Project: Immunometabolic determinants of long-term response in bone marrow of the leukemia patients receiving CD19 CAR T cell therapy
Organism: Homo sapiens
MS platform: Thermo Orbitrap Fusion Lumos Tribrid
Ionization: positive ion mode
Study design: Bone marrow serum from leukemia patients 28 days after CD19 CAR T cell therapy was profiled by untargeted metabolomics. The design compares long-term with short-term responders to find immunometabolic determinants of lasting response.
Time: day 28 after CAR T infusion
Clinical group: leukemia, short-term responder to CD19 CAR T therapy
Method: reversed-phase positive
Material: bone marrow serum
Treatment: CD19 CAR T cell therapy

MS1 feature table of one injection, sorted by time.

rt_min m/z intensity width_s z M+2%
8.98 588.413 9.8e5 7 2 -
9.00 179.107 9.4e5 9 - -
9.01 456.353 2.6e6 7 1 -
9.02 251.128 5.5e6 2 1 -
9.03 412.327 2.0e6 6 1 -
9.03 464.332 1.1e6 6 - -
9.03 255.195 1.1e6 4 - -
9.03 566.401 1.1e6 7 2 -
9.03 420.306 9.2e5 8 - -
9.04 463.233 5.1e6 2 1 -
9.04 460.204 2.9e6 2 1 -
9.04 480.345 2.6e6 20 1 -
9.04 526.265 2.6e6 2 1 -
9.04 398.327 2.1e6 3 - -
9.04 271.242 2.0e6 2 - -
9.04 237.185 1.2e6 4 - -
9.04 465.285 7.4e5 4 - -
9.04 593.357 7.3e5 3 - -
9.05 311.185 3.4e6 3 - -
9.05 251.000 1.2e6 2 - -
9.05 544.387 8.1e5 6 2 -
9.05 358.279 8.1e5 2 - -
9.05 486.345 6.9e5 9 2 -
9.06 331.002 2.1e6 3 - -
9.06 362.217 2.0e6 12 - -
9.06 357.279 1.3e6 2 - -
9.06 171.138 1.2e6 4 - -
9.06 727.500 1.0e6 5 2 -
9.06 442.319 9.2e5 8 2 -
9.06 822.578 9.1e5 7 1 -
9.07 343.209 9.6e5 2 - -
9.08 112.018 4.0e6 26 - -
9.08 172.170 1.6e6 3 - -
9.08 735.529 1.0e6 8 - -
9.09 378.240 1.7e6 3 1 -
9.09 382.280 1.3e6 3 - -
9.09 705.487 1.1e6 7 2 -
9.09 390.249 8.2e5 16 - -
9.09 367.173 7.3e5 18 - -
9.09 262.253 7.1e5 3 - -
9.10 778.551 1.8e6 8 1 -
9.10 330.337 1.1e6 2 - -
9.10 603.418 8.4e5 13 - -
9.11 734.526 2.8e6 8 - -
9.11 661.460 1.4e6 7 2 -
9.11 683.474 1.2e6 6 2 -
9.11 736.532 7.3e5 2 - -
9.13 559.894 8.0e5 7 - -
9.14 548.371 1.3e6 18 - -
9.15 690.500 3.6e6 7 1 9
9.16 194.118 4.5e6 3 - -
9.16 537.379 1.7e6 8 2 -
9.16 639.448 1.1e6 6 2 -
9.16 617.434 1.1e6 6 2 -
9.16 581.406 9.9e5 7 2 -
9.17 140.986 2.6e6 20 - -
9.17 559.392 1.3e6 7 - -
9.18 602.448 5.0e6 7 1 8
9.18 646.474 5.0e6 7 1 9
9.18 100.510 4.7e6 13 - -
9.18 285.094 2.1e6 3 - -
9.18 429.183 8.1e5 2 - -
9.18 378.212 2.7e6 3 1 -
9.18 515.366 2.1e6 8 2 -
9.18 595.422 9.2e5 6 2 -
9.18 406.244 8.8e5 4 - -
9.19 178.289 1.5e6 3 - -
9.19 647.444 8.6e5 12 - -
9.20 573.408 7.2e5 5 2 -
9.21 471.340 2.8e6 7 2 -
9.21 493.353 2.4e6 8 2 -
9.21 676.465 1.2e6 9 1 -
9.21 462.827 9.0e5 6 - -
9.21 756.520 7.7e5 6 2 -
9.22 558.421 5.6e6 7 1 7
9.22 698.479 9.3e5 7 2 -
9.22 712.996 7.9e5 7 - -
9.23 281.138 1.4e6 3 - -
9.23 880.620 1.2e6 7 1 -
9.23 440.814 9.7e5 7 2 -
9.23 551.395 7.5e5 5 2 -
9.24 119.085 3.9e6 3 - -
9.24 250.119 1.9e6 2 - -
9.24 453.168 1.3e6 3 - -
9.24 135.080 1.2e6 3 - -
9.24 734.507 7.7e5 5 2 -
9.24 676.967 7.5e5 8 - -
9.25 449.327 3.0e6 7 2 -
9.25 632.439 2.0e6 8 2 -
9.25 654.453 1.5e6 6 2 -
9.25 178.288 1.2e6 3 - -
9.25 712.494 1.1e6 6 - -
9.26 514.395 4.8e6 7 1 6
9.26 836.593 2.4e6 8 1 -
9.26 610.427 2.2e6 8 - -
9.26 418.801 9.0e5 5 - -
9.26 690.480 7.0e5 6 2 -
9.28 313.238 7.8e5 4 - -
9.29 588.413 2.8e6 8 2 -
9.29 427.314 1.7e6 9 2 -
9.30 610.928 1.4e6 9 - -
9.30 209.190 8.1e5 5 - -
9.30 749.511 7.0e5 14 1 -
9.31 792.568 4.5e6 7 1 11
9.32 470.369 4.2e6 5 1 -
9.32 727.500 1.3e6 7 2 -
9.32 668.468 7.8e5 7 - -
9.33 178.289 1.1e6 3 - -
9.33 481.304 8.2e5 3 - -
9.33 172.170 7.0e5 3 - -
9.34 544.387 4.3e6 7 2 -
9.34 566.401 3.6e6 8 2 -
9.34 209.154 1.0e6 3 - -
9.34 535.874 8.5e5 9 2 -
9.34 624.442 7.7e5 5 2 -
9.35 522.375 4.6e6 8 2 -
9.35 140.986 3.1e6 11 - -
9.35 705.486 2.0e6 7 2 -
9.35 427.167 1.8e6 3 - -
9.36 227.201 1.2e6 3 - -
9.38 683.474 2.3e6 8 2 -
9.38 312.160 1.9e6 4 1 -
9.38 491.848 1.7e6 7 2 -
9.38 513.861 1.1e6 8 2 -
9.38 140.986 3.4e6 2 - -
9.38 661.460 3.4e6 8 2 -
9.38 523.378 9.9e5 7 - -
9.38 982.687 7.3e5 7 1 -
9.39 500.361 5.9e6 7 2 -
9.39 123.080 2.6e6 76 - -
9.39 469.835 1.6e6 7 - -
9.39 178.290 1.4e6 3 - -
9.39 285.095 1.3e6 7 - -
9.39 491.245 9.3e5 2 - -
9.39 502.839 7.5e5 7 2 -
9.39 720.004 7.3e5 7 2 -
9.39 763.527 7.2e5 7 - -
9.40 426.343 1.5e6 5 1 -
9.40 520.340 1.2e6 81 - -
9.40 539.709 8.0e5 9 3 -
9.40 593.079 7.4e5 6 3 -
9.41 938.662 1.4e6 7 1 -
9.41 665.446 8.4e5 7 - -
9.41 741.515 7.1e5 7 - -
9.42 639.448 4.1e6 7 2 -
9.42 378.212 3.3e6 3 1 -
9.42 149.060 1.7e6 3 - -
9.42 337.105 1.5e6 3 - -
9.42 778.534 9.6e5 11 - -
9.42 719.501 8.9e5 8 1 -
9.42 470.336 8.8e5 7 - -
9.42 406.244 8.3e5 8 - -
9.43 478.348 5.2e6 8 2 -
9.43 617.434 4.9e6 8 2 -
9.43 263.201 2.0e6 2 - -
9.43 697.489 8.4e5 8 2 -
9.44 480.826 9.9e5 5 - -
9.44 608.922 9.7e5 5 2 -
9.44 525.034 8.5e5 6 3 -
9.44 656.452 7.4e5 7 3 -
9.45 140.986 4.4e6 7 - -
9.45 447.822 1.5e6 8 1 -
9.45 425.809 1.4e6 7 2 -
9.45 288.254 1.3e6 2 - -
9.45 586.908 1.1e6 7 2 -
9.45 597.899 8.0e5 7 - -
9.45 630.934 7.9e5 8 - -
9.46 456.335 5.8e6 7 2 -
9.46 734.507 2.7e6 8 2 -
9.46 894.635 2.3e6 8 1 17
9.46 124.087 1.2e6 26 - -
9.46 675.476 8.6e5 3 2 -
9.46 563.728 8.3e5 4 - -
9.46 510.693 7.8e5 7 - -
9.47 434.322 3.0e6 7 2 -
9.47 621.420 8.0e5 8 - -
9.47 495.683 7.1e5 6 3 -
9.48 850.609 4.2e6 8 1 17
9.48 756.520 1.3e6 7 2 -
9.48 575.886 8.7e5 7 - -
9.49 712.495 3.4e6 8 1 -
9.49 564.895 1.6e6 6 2 -
9.50 466.425 3.1e6 2 - -
9.50 641.777 7.0e5 6 3 -
9.51 640.479 1.2e6 3 1 -
9.51 403.796 8.1e5 7 - -
9.52 380.256 3.7e6 3 1 -
9.52 712.997 2.4e6 8 - -
9.52 178.287 1.3e6 6 - -
9.52 264.269 1.3e6 3 - -
9.52 116.053 1.1e6 57 - -
9.52 577.394 8.7e5 8 - -
9.52 436.800 7.7e5 7 - -
9.53 500.278 3.8e6 2 1 -
9.53 542.882 1.8e6 7 2 -
9.53 573.732 9.6e5 8 3 -
9.53 553.873 9.5e5 7 2 -
9.53 588.742 7.9e5 5 - -
9.53 690.481 4.7e6 8 2 -
9.53 476.278 2.1e6 3 1 -
9.53 611.287 1.7e6 2 - -
9.53 531.860 1.0e6 6 2 -
9.53 559.057 1.0e6 6 3 -
9.53 670.947 8.2e5 7 2 -
9.53 363.180 7.1e5 3 - -
9.53 412.309 7.0e5 6 - -
9.54 668.469 5.7e6 8 2 -
9.54 397.310 2.0e6 3 1 -
9.54 520.869 1.7e6 8 2 -
9.54 691.484 1.3e6 7 2 -
9.54 690.810 8.2e5 6 - -
9.55 544.716 1.1e6 6 3 -
9.55 659.956 9.1e5 6 2 -
9.56 200.201 8.6e5 3 - -
9.57 528.411 5.2e6 5 1 -
9.57 498.856 2.5e6 7 2 -
9.57 530.385 2.0e6 6 - -
9.57 529.706 1.6e6 6 - -
9.57 124.087 1.3e6 17 - -
9.57 786.043 1.1e6 6 2 -
9.57 637.942 9.9e5 9 2 -
9.57 154.990 9.2e5 91 - -
9.57 533.366 8.5e5 5 - -
9.57 767.513 7.5e5 7 - -
9.57 649.435 7.5e5 6 2 -
9.57 483.364 7.3e5 15 - -
9.57 622.765 7.0e5 10 - -
9.58 241.198 5.2e6 56 - -
9.58 123.080 2.4e6 8 - -
9.58 996.703 1.2e6 6 1 -
9.58 515.030 1.2e6 9 3 -
9.58 509.847 1.1e6 7 - -
9.58 223.064 9.7e5 3 - -
9.58 808.056 8.9e5 6 - -
9.58 1040.730 8.7e5 5 - -
9.58 745.531 7.4e5 7 - -
9.59 615.929 1.2e6 7 2 -
9.59 661.124 6.9e5 4 - -
9.60 485.858 4.1e6 8 2 -
9.60 476.278 2.4e6 3 - -
9.60 763.527 1.7e6 7 2 -
9.60 607.755 1.4e6 6 3 -
9.60 530.041 1.4e6 9 - -
9.60 477.344 1.2e6 7 - -
9.60 785.542 1.2e6 8 - -
9.60 953.681 1.0e6 8 - -
9.60 648.933 9.1e5 9 - -
9.60 724.494 8.2e5 9 - -
9.60 622.429 7.9e5 11 - -
9.60 112.519 7.9e5 6 - -
9.61 490.280 1.3e6 3 - -
9.61 723.488 8.8e5 11 - -
9.61 626.920 8.6e5 7 2 -
9.62 428.373 3.5e6 2 1 -
9.62 482.361 2.6e6 16 - -
9.62 594.417 1.0e6 9 - -
9.63 741.516 3.6e6 7 2 -
9.63 952.677 2.4e6 7 - -
9.64 578.404 1.3e6 10 - -
9.64 593.080 1.1e6 8 3 -
9.64 487.834 9.0e5 10 2 -
9.64 671.128 8.0e5 5 - -
9.64 223.989 8.0e5 56 - -
9.64 631.773 6.9e5 7 - -
9.65 476.843 2.0e6 9 - -
9.65 593.916 1.5e6 6 1 -
9.65 325.201 1.3e6 3 - -
9.65 604.907 1.3e6 6 2 -
9.65 710.989 7.0e5 7 2 -
9.66 719.502 4.8e6 8 2 -
9.66 223.133 2.4e6 2 - -
9.66 265.143 1.5e6 2 - -
9.66 465.821 9.0e5 7 2 -
9.66 721.981 7.6e5 7 - -
9.67 908.651 3.6e6 7 1 18
9.67 484.384 2.4e6 5 1 -
9.67 147.080 2.0e6 3 - -
9.67 571.903 1.8e6 7 2 -
9.67 563.728 1.5e6 8 3 -
9.67 679.461 1.0e6 11 - -
9.67 657.479 7.0e5 5 - -
9.67 695.147 7.0e5 9 3 -
9.68 116.962 4.8e6 34 - -
9.68 123.080 2.5e6 6 - -
9.68 454.830 2.1e6 7 2 -
9.68 441.831 1.8e6 6 - -
9.68 578.738 1.2e6 7 3 -
9.68 814.562 1.1e6 7 2 -
9.68 688.976 9.5e5 7 2 -
9.68 680.467 9.2e5 7 - -
9.68 836.575 9.0e5 5 2 -
9.68 112.519 7.6e5 6 - -
9.68 641.777 7.3e5 13 - -
9.69 549.053 2.1e6 6 3 -
9.69 582.894 1.5e6 7 - -
9.69 699.968 1.1e6 4 2 -
9.69 676.981 8.8e5 7 - -
9.69 242.202 7.5e5 44 - -
9.70 864.625 4.7e6 9 1 16
9.70 452.277 3.8e6 3 - -
9.71 549.890 2.1e6 8 2 -
9.71 560.881 1.3e6 7 2 -
9.71 677.954 8.4e5 8 2 -
9.72 441.330 3.6e6 7 1 -
9.72 627.436 9.8e5 9 - -
9.72 666.963 9.5e5 8 2 -
9.72 636.439 8.8e5 10 - -
9.72 642.112 8.2e5 11 - -
9.72 443.808 7.5e5 7 - -
9.72 587.747 7.3e5 5 - -
9.72 432.816 1.6e6 7 2 -
9.72 792.549 1.6e6 8 1 -
9.72 656.446 1.1e6 7 - -
9.72 612.422 9.5e5 12 - -
9.72 327.078 8.0e5 3 - -
9.73 199.169 3.7e6 3 - -
9.73 534.378 1.8e6 7 3 -
9.73 538.868 1.5e6 7 2 -
9.73 654.968 1.0e6 6 - -
9.73 635.435 7.6e5 7 - -
9.74 527.877 2.4e6 7 2 -
9.74 178.290 2.3e6 3 - -
9.74 366.285 1.7e6 3 - -
9.74 371.240 1.5e6 3 - -
9.74 327.215 1.3e6 3 - -
9.74 1054.745 1.2e6 8 1 -
9.74 771.539 1.1e6 6 - -
9.74 349.258 1.1e6 3 - -
9.75 597.751 1.5e6 5 1 -
9.75 520.037 1.1e6 9 3 -
9.75 627.102 7.5e5 11 - -
9.75 729.168 7.4e5 2 - -
9.76 770.536 2.5e6 8 2 -
9.76 793.051 1.6e6 7 - -
9.76 644.950 1.4e6 7 2 -
9.76 612.761 1.3e6 5 - -
9.76 490.280 1.2e6 3 - -
9.76 655.941 1.2e6 6 - -
9.76 361.274 8.4e5 2 - -
9.76 537.895 6.9e5 6 - -
9.77 337.274 1.9e6 3 - -
9.77 633.928 1.1e6 7 2 -
9.77 419.317 1.0e6 5 - -
9.77 285.148 9.0e5 3 - -
9.78 622.937 1.6e6 7 2 -
9.78 285.094 1.5e6 5 - -
9.78 519.702 1.5e6 8 - -
9.78 1010.719 1.4e6 8 1 -
9.78 297.243 1.4e6 3 - -
9.78 598.086 1.3e6 9 3 -
9.78 592.412 1.0e6 12 - -
9.78 505.027 9.3e5 6 3 -
9.78 517.356 8.9e5 8 - -
9.78 112.520 8.6e5 6 - -
9.78 279.232 7.9e5 6 - -
9.78 614.424 7.1e5 7 - -
9.79 748.523 3.8e6 9 2 -
9.79 505.863 2.8e6 7 2 -
9.79 700.154 7.7e5 7 - -
9.80 178.289 2.3e6 3 - -
9.81 116.962 5.8e6 4 - -
9.81 586.453 4.4e6 6 1 -
9.81 200.201 4.0e6 2 - -
9.81 600.924 2.0e6 8 2 -
9.81 515.380 1.9e6 8 - -
9.81 583.076 1.8e6 8 3 -
9.81 717.997 8.5e5 8 2 -
9.81 696.485 8.3e5 11 - -
9.81 283.630 7.1e5 4 - -
9.81 819.354 7.1e5 5 - -
9.82 966.693 2.3e6 8 - -
9.82 124.087 1.5e6 5 - -
9.82 516.854 1.3e6 6 - -
9.82 646.784 9.6e5 7 3 -
9.82 661.458 9.5e5 8 - -
9.82 287.626 9.0e5 5 - -
9.83 483.851 2.3e6 7 2 -
9.83 568.400 2.1e6 6 - -
9.83 589.902 1.4e6 7 - -
9.83 611.915 1.3e6 7 - -
9.83 657.450 6.9e5 9 - -
9.84 695.984 1.1e6 6 - -
9.85 280.109 2.4e6 2 - -
9.85 553.725 2.4e6 7 3 -
9.85 279.610 2.4e6 3 - -
9.85 124.087 1.4e6 3 - -
9.86 123.080 3.0e6 23 - -
9.86 539.050 2.0e6 8 3 -
9.86 578.911 1.9e6 7 2 -
9.86 568.735 1.8e6 7 - -
9.86 361.274 1.7e6 2 - -
9.86 631.774 1.5e6 7 3 -
9.86 800.059 1.4e6 8 - -
9.86 617.432 1.3e6 6 3 -
9.86 559.211 1.3e6 2 - -
9.86 462.339 1.2e6 7 - -
9.86 267.172 1.2e6 3 - -
9.86 494.841 1.0e6 8 - -
9.86 676.547 1.0e6 42 - -
9.86 843.583 9.4e5 7 2 -
